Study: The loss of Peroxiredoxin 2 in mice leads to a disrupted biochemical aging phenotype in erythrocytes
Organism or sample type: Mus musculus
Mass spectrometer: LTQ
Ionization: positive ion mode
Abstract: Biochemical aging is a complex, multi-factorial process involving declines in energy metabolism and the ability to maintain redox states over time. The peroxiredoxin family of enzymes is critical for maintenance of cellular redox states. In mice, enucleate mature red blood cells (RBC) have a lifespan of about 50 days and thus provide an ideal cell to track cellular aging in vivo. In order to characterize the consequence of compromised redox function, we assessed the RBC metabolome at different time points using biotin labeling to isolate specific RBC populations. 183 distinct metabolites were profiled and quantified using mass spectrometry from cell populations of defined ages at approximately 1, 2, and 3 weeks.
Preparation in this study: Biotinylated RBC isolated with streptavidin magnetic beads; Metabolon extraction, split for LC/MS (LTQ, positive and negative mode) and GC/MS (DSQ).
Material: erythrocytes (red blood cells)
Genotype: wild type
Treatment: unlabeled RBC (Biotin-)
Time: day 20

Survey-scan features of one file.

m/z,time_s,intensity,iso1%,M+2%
837.4,345,2.1e4,-,-
504.2,345,2.0e4,52,-
302.1,345,1.9e4,-,-
501.3,345,1.8e4,-,-
252.1,345,1.6e4,-,-
421.2,345,1.5e4,-,-
502.3,345,1.5e4,-,-
849.8,345,1.2e4,-,-
848.4,345,9.6e3,-,-
704.5,345,9.5e3,-,-
905.5,345,9.5e3,-,-
105.0,345,9.1e3,-,-
261.3,345,6.8e3,-,-
780.6,345,4.8e4,-,-
795.6,345,3.6e4,-,-
501.8,345,2.3e4,-,-
164.2,345,2.1e4,-,-
328.2,345,1.9e4,-,-
718.3,345,1.8e4,-,-
358.1,345,1.6e4,-,-
706.9,345,1.5e4,-,-
901.5,345,1.5e4,-,-
534.2,345,1.2e4,-,-
405.7,345,1.0e4,-,-
673.4,345,9.3e3,-,-
752.3,345,8.8e3,-,-
193.2,345,8.8e3,-,-
710.5,345,8.5e3,-,-
275.1,345,7.1e3,-,-
408.3,345,5.5e4,-,-
410.2,345,2.4e4,-,-
175.1,345,2.2e4,-,-
343.2,345,1.9e4,-,-
826.5,345,1.9e4,-,-
867.3,345,1.8e4,-,-
797.2,345,1.6e4,-,-
452.4,345,1.5e4,-,-
900.1,345,1.4e4,-,-
565.6,345,1.3e4,-,-
874.2,345,1.2e4,-,-
806.1,345,1.0e4,-,-
904.2,345,1.0e4,-,-
567.8,345,9.2e3,-,-
650.5,345,8.9e3,-,-
333.3,345,7.9e3,-,-
656.4,345,7.9e3,-,-
845.8,345,7.6e3,-,-
364.2,346,3.9e4,-,-
365.4,346,2.2e4,-,-
425.6,346,2.2e4,-,-
842.8,346,2.0e4,-,-
320.2,346,1.9e4,-,-
449.5,346,1.9e4,-,-
829.0,346,1.3e4,-,-
566.5,346,1.0e4,-,-
982.1,346,8.8e3,-,-
115.2,346,8.3e3,-,-
439.4,346,5.0e4,-,-
386.2,346,3.7e4,-,-
445.3,346,2.4e4,-,-
584.1,346,2.2e4,-,-
854.0,346,1.7e4,-,-
857.6,346,1.6e4,-,-
228.2,346,1.5e4,-,-
608.6,346,1.2e4,-,-
855.7,346,1.1e4,-,-
438.2,346,8.0e3,-,-
482.0,347,3.8e4,-,-
336.4,347,2.2e4,-,-
828.3,347,1.5e4,-,-
732.6,347,1.5e4,-,-
904.7,347,1.4e4,-,-
610.2,347,1.2e4,-,-
158.2,347,1.2e4,-,-
872.5,347,1.1e4,-,-
791.4,347,1.1e4,-,-
287.1,347,1.0e4,-,-
910.5,347,1.0e4,-,-
918.5,347,9.5e3,-,-
824.5,347,3.6e4,-,-
248.1,347,1.7e4,-,-
678.4,347,1.7e4,-,-
349.3,347,1.6e4,-,-
861.5,347,1.6e4,-,-
243.6,347,1.4e4,-,-
437.3,347,1.3e4,-,-
641.6,347,7.1e3,-,-
517.2,347,6.5e3,-,-
467.3,347,4.5e4,-,-
481.3,347,1.7e4,-,-
807.5,347,1.6e4,-,-
429.2,347,1.3e4,-,-
526.0,348,4.9e4,52,-
636.6,348,6.6e3,-,-
473.4,348,6.4e3,-,-
720.4,348,6.3e3,-,-
871.0,348,3.8e4,58,-
197.1,348,3.8e4,-,-
854.3,348,2.4e4,-,-
822.4,348,1.6e4,-,-
